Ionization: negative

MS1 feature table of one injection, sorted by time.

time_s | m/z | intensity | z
546 | 528.104 | 1.4e1 | -
546 | 183.017 | 1.0e1 | -
547 | 172.870 | 1.5e1 | -
548 | 206.975 | 2.1e1 | -
548 | 199.862 | 1.4e1 | -
548 | 178.986 | 1.1e1 | -
550 | 676.028 | 1.3e1 | -
550 | 678.031 | 9.2e0 | -
551 | 218.874 | 1.5e1 | -
551 | 676.012 | 9.1e0 | -
552 | 520.069 | 1.3e1 | -
552 | 102.951 | 3.6e1 | -
552 | 114.936 | 1.7e1 | -
552 | 126.932 | 8.1e0 | -
553 | 162.985 | 1.9e1 | -
553 | 501.136 | 1.2e1 | -
553 | 187.858 | 8.8e0 | -
553 | 135.905 | 8.6e0 | -
553 | 775.955 | 7.1e0 | -
554 | 134.989 | 1.7e1 | -
554 | 173.868 | 1.5e1 | -
555 | 190.928 | 9.1e0 | -
555 | 173.937 | 7.1e0 | -
555 | 136.893 | 6.1e0 | -
555 | 178.982 | 1.2e1 | -
556 | 146.889 | 5.1e0 | -
556 | 339.192 | 5.1e0 | -
556 | 647.010 | 2.1e1 | -
556 | 368.980 | 1.8e1 | -
557 | 175.873 | 8.1e0 | -
557 | 103.923 | 1.5e1 | -
557 | 293.184 | 1.1e1 | -
557 | 485.098 | 6.1e0 | -
558 | 145.931 | 2.1e1 | -
558 | 216.867 | 1.2e1 | -
558 | 125.876 | 7.1e0 | -
558 | 512.086 | 7.1e0 | -
558 | 705.943 | 6.1e0 | -
559 | 134.986 | 1.3e1 | -
559 | 532.104 | 1.1e1 | -
